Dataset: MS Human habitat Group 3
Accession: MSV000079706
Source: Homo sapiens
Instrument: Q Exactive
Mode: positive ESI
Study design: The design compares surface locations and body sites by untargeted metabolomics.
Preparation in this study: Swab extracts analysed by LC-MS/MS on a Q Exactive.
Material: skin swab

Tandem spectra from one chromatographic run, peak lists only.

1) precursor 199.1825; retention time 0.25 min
> 81.0714=21.4
> 83.0869=35.8
> 93.0711=10.2
> 95.0504=10.9
> 95.0869=20.3
> 97.0662=9.9
> 97.1027=23.2
> 100.0762=79.0
> 111.1181=10.9
> 114.0566=21.6
> 135.0819=9.9
> 169.0519=24.9
> 181.0880=25.9
> 199.1812=100.0

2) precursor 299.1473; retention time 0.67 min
> 85.0297=4.0
> 87.0447=20.4
> 89.0612=11.1
> 99.0452=3.6
> 151.0409=9.1
> 164.0727=8.8
> 167.0722=9.9
> 169.0518=30.1
> 181.0515=6.6
> 219.1247=3.4
> 255.0575=7.2
> 273.0677=3.4
> 281.1400=6.6
> 299.1515=100.0

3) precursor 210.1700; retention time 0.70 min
> 87.0455=11.0
> 95.0869=8.2
> 99.0444=7.9
> 105.0350=8.7
> 109.0663=7.8
> 113.9655=7.8
> 123.0456=8.2
> 137.0614=8.1
> 149.0598=23.2
> 151.0755=8.2
> 167.0701=100.0
> 189.0068=19.2
> 193.0883=10.6
> 207.0174=13.3

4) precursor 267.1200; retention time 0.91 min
> 87.0451=39.3
> 89.0610=65.9
> 95.0504=74.2
> 103.0405=82.0
> 109.0663=67.9
> 123.0450=37.4
> 125.0973=36.3
> 136.0625=51.0
> 143.1083=97.5
> 183.0154=77.8
> 209.0821=100.0
> 243.9688=36.9
> 244.8879=64.8
> 251.0916=44.3

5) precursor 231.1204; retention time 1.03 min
> 81.0713=4.2
> 86.0980=3.9
> 95.0506=5.3
> 97.0654=14.5
> 107.0871=5.2
> 109.0663=3.5
> 111.0821=4.2
> 113.0613=5.9
> 125.0974=3.5
> 130.1245=3.7
> 139.0770=4.2
> 187.0300=4.1
> 215.0400=3.9
> 231.1202=100.0

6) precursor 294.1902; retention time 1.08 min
> 86.0974=2.9
> 97.0296=1.5
> 114.0924=1.4
> 126.1010=2.8
> 152.0806=2.1
> 155.0724=1.6
> 164.0474=3.7
> 164.0946=1.6
> 178.0613=8.9
> 181.0835=7.0
> 183.1017=5.4
> 200.0785=1.5
> 244.8882=3.0
> 294.1900=100.0

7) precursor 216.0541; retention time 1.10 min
> 81.0713=5.9
> 84.9612=46.3
> 95.0497=8.7
> 102.9718=8.9
> 109.0665=6.5
> 111.0819=4.9
> 155.0723=6.7
> 188.0622=20.8
> 192.0837=7.6
> 194.0796=7.5
> 194.9434=28.9
> 198.0471=10.9
> 206.0729=7.4
> 216.0578=100.0

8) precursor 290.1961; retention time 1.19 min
> 95.0502=6.7
> 123.0442=49.5
> 123.0821=4.4
> 139.0408=95.5
> 145.0331=5.0
> 147.0442=19.2
> 151.0775=14.4
> 165.0569=17.0
> 171.1032=6.1
> 207.0675=4.5
> 209.1200=9.2
> 259.0903=6.2
> 259.1154=100.0
> 260.1211=11.2

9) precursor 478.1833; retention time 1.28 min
> 113.0723=13.0
> 115.0879=4.8
> 123.0450=4.0
> 151.0404=4.0
> 159.0765=100.0
> 160.0814=5.2
> 176.1029=80.3
> 177.1080=4.9
> 303.0883=7.1

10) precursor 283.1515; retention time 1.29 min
> 87.0452=7.7
> 89.0612=70.0
> 95.0505=7.5
> 99.0455=14.6
> 103.0402=12.7
> 121.0663=7.7
> 133.0878=56.1
> 177.1143=6.9
> 202.1075=28.7
> 225.1136=22.1
> 239.1487=100.0
> 255.0573=6.2
> 265.1454=8.6
> 267.1225=6.1

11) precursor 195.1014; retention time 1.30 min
> 89.0602=82.5
> 93.0705=21.1
> 95.0506=24.5
> 107.0859=51.2
> 109.0664=26.9
> 131.0874=22.0
> 135.0442=49.3
> 135.0805=42.9
> 137.0600=44.1
> 149.0964=45.3
> 151.0756=33.8
> 177.0909=45.6
> 179.0695=24.3
> 195.1041=100.0

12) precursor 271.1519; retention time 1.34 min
> 84.9611=3.7
> 87.0454=4.4
> 95.0499=5.5
> 99.0451=3.5
> 100.1137=15.4
> 109.0665=8.2
> 130.0988=4.1
> 151.0768=3.3
> 192.9129=4.1
> 209.1680=9.4
> 227.1752=45.5
> 255.1742=7.2
> 266.9145=4.1
> 271.1515=100.0

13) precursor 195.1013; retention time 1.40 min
> 89.0603=37.6
> 99.0445=14.8
> 107.0859=36.2
> 109.0650=16.7
> 131.0857=18.7
> 135.0443=28.3
> 135.0805=23.7
> 137.0614=22.2
> 149.0961=32.9
> 151.0756=16.0
> 153.0912=15.1
> 177.0909=29.9
> 179.0695=17.6
> 195.1041=100.0

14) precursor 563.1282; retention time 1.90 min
> 158.9986=18.3
> 167.0725=11.0
> 177.0075=11.5
> 189.0100=13.2
> 198.0905=21.9
> 219.0176=26.9
> 237.0286=24.5
> 295.0483=12.4
> 313.0595=12.2
> 403.0909=33.4
> 427.0906=19.5
> 517.1228=100.0
> 518.1278=26.8
> 535.1295=17.1

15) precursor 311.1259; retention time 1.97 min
> 89.0603=4.5
> 103.0405=5.7
> 151.0409=4.2
> 211.0752=100.0
> 212.0786=17.8
> 225.0909=16.4
> 249.0911=4.3
> 251.1063=9.9
> 253.0856=21.0
> 254.0889=4.1
> 269.1170=4.2
> 275.1061=9.8
> 293.1219=4.6

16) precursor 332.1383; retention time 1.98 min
> 97.0053=8.1
> 99.0808=4.2
> 177.0674=100.0
> 178.0709=9.3
> 228.1591=7.2
> 275.1459=6.5
> 287.0804=95.7
> 288.0839=13.3

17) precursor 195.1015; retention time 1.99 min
> 89.0602=39.3
> 93.0704=33.3
> 95.0496=34.7
> 107.0495=66.7
> 109.0651=39.5
> 135.0804=62.3
> 137.0599=37.5
> 137.0961=42.6
> 151.0387=56.1
> 151.0754=47.7
> 163.0753=44.3
> 167.0702=52.7
> 179.0702=43.4
> 195.1039=100.0

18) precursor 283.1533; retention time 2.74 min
> 93.0704=9.6
> 95.0860=11.1
> 97.0653=16.8
> 99.0445=100.0
> 109.0651=9.7
> 123.0807=11.4
> 125.0600=12.6
> 135.0807=9.6
> 137.0961=11.9
> 165.0910=17.9
> 183.1015=17.8
> 207.1017=10.7
> 265.1428=11.0
> 283.1516=58.0

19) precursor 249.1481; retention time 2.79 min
> 93.0704=29.0
> 99.0445=27.0
> 107.0860=26.0
> 109.0664=29.0
> 123.0807=28.5
> 125.0965=26.0
> 131.0873=34.6
> 133.1030=32.8
> 159.0805=35.8
> 187.0755=26.8
> 189.1273=32.9
> 191.1061=41.6
> 231.1378=31.6
> 249.1510=100.0

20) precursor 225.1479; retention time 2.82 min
> 99.0445=37.0
> 107.0858=16.0
> 109.0650=14.1
> 109.1015=23.0
> 121.1013=17.0
> 123.0806=21.7
> 125.0962=15.4
> 133.1013=13.9
> 137.0961=32.2
> 149.0961=24.2
> 167.1066=21.9
> 207.1378=100.0
> 208.1415=18.3
> 225.1461=63.8

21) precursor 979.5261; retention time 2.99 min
> 81.0345=3.4
> 95.0860=2.2
> 105.0712=2.8
> 123.0455=2.5
> 137.0607=2.5
> 181.0512=3.0
> 269.3210=2.7
> 277.7011=2.8
> 432.3784=2.8
> 921.5376=13.0
> 922.5486=4.7
> 979.5283=100.0

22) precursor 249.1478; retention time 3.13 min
> 85.0653=14.8
> 93.0704=19.1
> 99.0446=18.7
> 105.0704=16.5
> 107.0859=17.3
> 109.0651=22.7
> 119.0857=15.1
> 123.0808=14.2
> 131.0856=16.8
> 133.1012=13.1
> 135.0806=14.8
> 145.1010=19.9
> 191.1067=16.6
> 249.1503=100.0

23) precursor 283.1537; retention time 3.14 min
> 95.0860=45.5
> 99.0445=100.0
> 107.0495=91.6
> 107.0859=41.6
> 109.0652=41.5
> 163.1117=59.3
> 183.1016=70.6
> 205.1253=50.5
> 223.1326=60.0
> 227.1275=41.8
> 247.1326=59.6
> 253.0854=40.9
> 265.1430=98.4
> 283.1571=62.1

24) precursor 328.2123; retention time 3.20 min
> 81.0705=81.6
> 93.0703=57.8
> 95.0860=100.0
> 99.0446=90.8
> 107.0859=70.2
> 109.0652=60.5
> 109.1014=53.1
> 123.0806=68.8
> 125.0962=68.0
> 127.0753=59.6
> 137.0597=78.8
> 153.0910=53.3
> 183.1013=54.1
> 265.1442=77.3

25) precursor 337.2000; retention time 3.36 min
> 81.0706=9.2
> 95.0497=10.4
> 95.0860=11.2
> 99.0445=12.5
> 101.0602=12.5
> 107.0860=10.6
> 109.0652=13.4
> 111.0808=9.0
> 123.0807=13.2
> 125.0963=10.9
> 135.0821=9.7
> 152.1455=11.1
> 153.0912=9.7
> 337.1984=100.0

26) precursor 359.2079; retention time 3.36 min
> 83.0862=97.1
> 95.0860=53.6
> 97.1017=54.2
> 99.0445=93.9
> 107.0860=63.6
> 111.0808=67.0
> 123.0806=52.0
> 125.0963=100.0
> 143.0704=93.8
> 167.0702=83.4
> 181.0497=69.9
> 209.1171=92.0
> 295.1903=82.4
> 359.2118=55.2

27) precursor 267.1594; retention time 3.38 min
> 81.0704=53.1
> 85.0654=52.4
> 93.0704=47.9
> 95.0860=60.6
> 99.0445=84.3
> 107.0859=61.3
> 109.0651=49.5
> 121.1013=55.4
> 123.0806=61.3
> 135.0806=45.2
> 191.1067=46.3
> 209.1169=54.4
> 249.1482=53.7
> 267.1574=100.0

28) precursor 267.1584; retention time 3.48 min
> 81.0704=56.4
> 93.0704=57.6
> 95.0860=64.3
> 97.0653=53.6
> 99.0445=86.6
> 107.0858=61.2
> 109.0651=54.1
> 121.1015=68.8
> 123.0806=59.6
> 181.1222=57.0
> 209.1174=58.7
> 231.1381=52.2
> 249.1482=62.7
> 267.1622=100.0

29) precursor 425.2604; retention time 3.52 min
> 85.0653=43.2
> 95.0496=50.0
> 95.0860=49.8
> 99.0445=71.8
> 99.0809=43.9
> 107.0859=55.5
> 109.0651=53.4
> 123.0441=64.9
> 123.0807=49.2
> 125.0962=69.1
> 177.0545=73.0
> 275.1281=65.5
> 351.2136=57.2
> 425.2641=100.0

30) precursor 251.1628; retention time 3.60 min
> 85.0653=11.6
> 93.0703=22.7
> 99.0445=7.5
> 105.0702=7.0
> 107.0859=8.1
> 109.0651=7.2
> 123.0806=14.8
> 125.0962=13.1
> 133.1012=21.4
> 151.1117=15.8
> 169.1222=13.5
> 175.1116=9.6
> 233.1530=10.3
> 251.1619=100.0

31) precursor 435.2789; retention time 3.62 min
> 95.0860=3.2
> 99.0445=2.8
> 107.0859=3.6
> 109.0653=2.8
> 109.1016=4.0
> 125.0963=4.9
> 167.0702=4.9
> 173.1175=4.9
> 181.0494=4.2
> 217.1427=2.9
> 335.1830=4.7
> 377.2311=5.5
> 417.2582=4.9
> 435.2779=100.0

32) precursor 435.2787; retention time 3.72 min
> 107.0859=2.8
> 125.0962=4.7
> 167.0701=4.5
> 189.1122=3.4
> 213.1119=2.9
> 227.1272=3.5
> 231.1222=3.1
> 245.1372=3.6
> 291.1931=3.5
> 319.1520=4.7
> 335.1824=4.8
> 377.2347=4.4
> 417.2659=4.6
> 435.2772=100.0

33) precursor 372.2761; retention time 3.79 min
> 81.0705=96.5
> 83.0863=48.1
> 93.0704=66.6
> 95.0860=96.6
> 99.0445=94.6
> 107.0859=99.8
> 109.1016=57.7
> 119.0859=56.3
> 123.0808=53.3
> 125.0964=100.0
> 127.1118=56.0
> 167.1066=88.3
> 227.1677=78.8
> 309.2072=59.1

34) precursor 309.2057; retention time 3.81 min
> 93.0704=53.0
> 95.0861=56.4
> 99.0445=100.0
> 107.0859=84.2
> 109.1016=68.5
> 121.1015=55.2
> 123.0807=78.7
> 125.0962=81.8
> 127.1119=70.4
> 149.0962=50.9
> 163.1117=49.4
> 205.1224=56.7
> 291.1946=88.6
> 309.2091=89.6

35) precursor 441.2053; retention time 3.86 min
> 81.0705=8.1
> 83.0498=7.4
> 89.0602=11.7
> 95.0860=10.0
> 99.0444=10.5
> 107.0859=9.8
> 109.0650=8.4
> 125.0964=11.7
> 133.1012=7.4
> 143.1071=7.4
> 149.0963=7.7
> 245.0698=12.8
> 263.0804=7.9
> 441.2072=100.0

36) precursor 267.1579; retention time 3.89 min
> 81.0704=15.7
> 93.0703=13.6
> 95.0860=13.9
> 99.0445=14.2
> 107.0859=12.6
> 109.0651=9.9
> 111.0807=10.6
> 121.1013=12.6
> 123.0806=14.5
> 125.0963=9.8
> 209.1173=16.2
> 233.1536=10.1
> 249.1482=13.5
> 267.1565=100.0

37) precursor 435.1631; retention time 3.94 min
> 81.0704=4.2
> 89.0603=5.3
> 93.0704=4.6
> 95.0496=3.7
> 95.0860=4.8
> 99.0444=5.8
> 107.0858=5.1
> 109.0653=5.0
> 123.0806=5.0
> 125.0962=6.8
> 135.0808=4.1
> 167.0703=8.7
> 209.0806=5.1
> 435.1637=100.0

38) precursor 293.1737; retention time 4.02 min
> 81.0705=35.8
> 93.0704=45.4
> 95.0860=50.8
> 99.0445=53.7
> 99.0809=39.9
> 107.0859=56.9
> 109.0652=35.5
> 123.0434=34.7
> 123.0807=51.6
> 125.0962=36.4
> 127.1119=38.2
> 147.1168=34.8
> 149.0960=34.2
> 293.1771=100.0

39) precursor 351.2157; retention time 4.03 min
> 81.0705=7.6
> 85.0654=8.3
> 93.0704=10.7
> 95.0860=19.4
> 99.0445=11.5
> 107.0859=12.2
> 109.0654=7.7
> 113.0976=7.4
> 121.1013=7.6
> 123.0807=10.0
> 125.0965=7.7
> 135.0806=7.9
> 333.2112=8.1
> 351.2142=100.0

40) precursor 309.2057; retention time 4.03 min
> 81.0705=50.0
> 93.0705=62.3
> 95.0859=76.9
> 99.0445=100.0
> 99.0809=60.4
> 107.0859=75.2
> 109.1014=58.5
> 119.0858=48.5
> 121.1013=61.8
> 123.0807=81.6
> 125.0961=73.1
> 291.2001=66.5
> 293.1790=48.9
> 309.2093=65.3

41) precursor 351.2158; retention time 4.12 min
> 81.0705=3.5
> 93.0703=5.0
> 95.0859=6.5
> 99.0444=5.1
> 107.0860=6.0
> 109.0650=3.7
> 109.1015=3.3
> 121.1014=3.3
> 123.0807=4.8
> 125.0963=3.9
> 133.1013=3.2
> 135.0805=3.2
> 333.2103=3.6
> 351.2140=100.0

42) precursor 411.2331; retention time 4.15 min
> 81.0704=15.4
> 93.0704=15.4
> 95.0861=15.0
> 99.0445=18.6
> 107.0859=17.4
> 109.0652=17.6
> 109.1016=15.5
> 121.1015=11.9
> 123.0806=19.5
> 125.0962=22.5
> 135.0804=11.9
> 153.0909=11.9
> 240.1596=16.3
> 411.2348=100.0

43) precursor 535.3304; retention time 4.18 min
> 89.0601=13.9
> 93.0704=8.4
> 95.0496=6.6
> 95.0860=7.2
> 101.0601=6.9
> 107.0859=11.3
> 125.0963=13.8
> 133.0859=6.9
> 189.1136=7.1
> 227.1266=7.1
> 335.1821=8.1
> 419.2405=10.7
> 477.2832=9.9
> 535.3292=100.0

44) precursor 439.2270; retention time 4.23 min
> 81.0704=13.7
> 95.0495=13.4
> 95.0861=21.3
> 99.0444=13.8
> 107.0859=16.6
> 109.0652=13.7
> 115.0755=13.9
> 121.1013=14.3
> 123.0807=13.0
> 125.0961=17.9
> 152.1434=14.7
> 213.1120=13.2
> 227.1271=18.1
> 439.2281=100.0

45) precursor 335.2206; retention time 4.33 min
> 81.0712=5.4
> 93.0704=5.7
> 95.0861=7.8
> 99.0443=5.8
> 107.0859=6.5
> 109.0651=5.7
> 109.1015=6.0
> 114.1280=7.3
> 121.1014=4.9
> 125.0963=6.5
> 135.0806=4.7
> 149.0979=5.5
> 151.1119=5.6
> 335.2249=100.0

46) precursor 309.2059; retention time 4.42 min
> 81.0705=70.6
> 93.0703=58.2
> 95.0860=82.5
> 99.0445=100.0
> 107.0859=77.6
> 109.0652=50.0
> 109.1016=55.7
> 123.0805=54.1
> 125.0961=55.4
> 163.1107=57.8
> 205.1223=78.5
> 223.1328=53.6
> 291.2000=79.4
> 309.2095=74.8

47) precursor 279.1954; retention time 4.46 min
> 81.0705=76.7
> 93.0703=32.0
> 95.0497=30.2
> 95.0860=79.1
> 99.0809=36.5
> 105.0703=35.5
> 107.0860=32.9
> 109.0652=38.5
> 109.1014=41.0
> 135.0806=27.0
> 149.0233=76.5
> 151.1117=49.3
> 261.1851=29.7
> 279.1987=100.0

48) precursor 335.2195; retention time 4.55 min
> 81.0704=6.4
> 93.0704=6.1
> 95.0859=7.3
> 99.0809=4.6
> 107.0859=7.9
> 109.1015=5.4
> 119.0857=4.4
> 121.1012=5.3
> 123.0808=7.2
> 125.0961=6.4
> 133.1014=4.2
> 149.0961=4.2
> 317.2150=4.4
> 335.2189=100.0

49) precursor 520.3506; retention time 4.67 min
> 81.0705=64.9
> 83.0862=68.9
> 89.0603=100.0
> 93.0704=52.6
> 95.0861=73.8
> 101.0602=54.5
> 107.0860=66.9
> 109.0650=59.8
> 109.1016=56.8
> 121.1014=53.6
> 123.0807=44.7
> 125.0962=75.3
> 133.0860=66.0
> 153.0929=44.1

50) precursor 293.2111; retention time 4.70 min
> 81.0704=65.0
> 93.0703=66.0
> 95.0860=80.2
> 99.0808=61.4
> 107.0859=68.6
> 121.1013=55.9
> 125.0963=71.1
> 151.1117=100.0
> 209.1171=62.9
> 217.0745=58.2
> 237.1118=95.8
> 275.2045=56.2
> 277.2205=71.6
> 293.2147=93.3

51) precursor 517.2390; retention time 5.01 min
> 81.0705=73.7
> 83.0861=53.4
> 93.0703=59.6
> 95.0860=100.0
> 97.0651=51.3
> 107.0857=70.2
> 109.1015=61.7
> 119.0871=49.7
> 121.1013=49.2
> 123.0807=47.2
> 125.0962=73.6
> 149.0979=45.1
> 173.0831=50.5
> 184.0758=57.0

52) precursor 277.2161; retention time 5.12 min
> 79.0548=55.7
> 81.0705=71.8
> 93.0704=100.0
> 95.0860=77.6
> 107.0859=79.2
> 109.1015=47.6
> 119.0858=29.2
> 121.1013=87.4
> 133.1011=31.5
> 135.1168=85.8
> 147.0441=35.7
> 149.0233=56.7
> 149.1326=45.5
> 165.0545=45.7

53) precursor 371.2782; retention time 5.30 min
> 81.0704=13.2
> 83.0861=8.3
> 95.0860=13.4
> 97.1016=7.7
> 107.0859=7.3
> 109.1015=10.1
> 121.1013=7.6
> 135.1168=8.0
> 153.1273=10.7
> 183.1379=14.1
> 251.2367=7.0
> 279.2314=10.6
> 353.2683=17.3
> 371.2770=100.0

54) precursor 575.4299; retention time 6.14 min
> 85.0773=12.1
> 85.1025=11.9
> 87.0451=5.8
> 89.0603=42.4
> 112.0880=9.9
> 117.0920=5.3
> 133.0858=29.7
> 177.1136=5.6
> 195.1222=26.6
> 405.3573=38.9
> 406.3693=11.9
> 450.4155=100.0
> 451.4177=29.6
> 479.4013=11.0

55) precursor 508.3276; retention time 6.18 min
> 383.3127=100.0
> 384.3160=28.9
> 427.3390=18.6
> 428.3425=17.7

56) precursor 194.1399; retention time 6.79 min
> 85.0766=46.8
> 89.0602=37.1
> 97.0765=37.7
> 109.0765=39.2
> 110.0715=64.9
> 111.0919=70.6
> 112.0873=94.6
> 136.0869=100.0
> 149.0822=50.0
> 150.1026=35.7
> 151.0995=34.7
> 153.1131=55.0
> 177.1135=73.3
> 194.1428=84.4

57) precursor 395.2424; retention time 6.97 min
> 85.0773=2.7
> 89.0607=3.8
> 96.0359=3.1
> 179.0015=2.9
> 206.1191=3.4
> 303.2334=12.0
> 331.1824=5.1
> 349.1972=7.6
> 349.2412=36.4
> 350.2434=5.4
> 375.1646=3.2
> 395.2413=100.0

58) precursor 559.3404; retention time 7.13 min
> 117.0928=7.8
> 128.9244=7.7
> 204.9572=9.6
> 222.9648=55.0
> 279.0270=100.0
> 280.0355=12.2
> 281.0276=9.9
> 335.0909=15.9

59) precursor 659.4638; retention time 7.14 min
> 85.1027=0.9
> 87.0452=1.1
> 99.0814=0.9
> 117.0925=2.8
> 175.1349=1.1
> 214.0984=1.1
> 379.2869=0.9
> 419.2570=6.8
> 420.2640=1.5
> 447.3017=0.8
> 491.2840=3.4
> 492.2903=1.0
> 496.0562=0.9
> 659.4643=100.0

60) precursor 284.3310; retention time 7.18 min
> 80.9484=8.4
> 103.0765=2.0
> 107.9678=2.0
> 110.0728=5.7
> 112.0880=1.9
> 122.0725=2.1
> 149.0840=2.6
> 161.0838=2.1
> 163.0994=1.9
> 233.9037=6.0
> 243.1398=2.7
> 257.1548=1.9
> 261.8990=7.9
> 284.3308=100.0
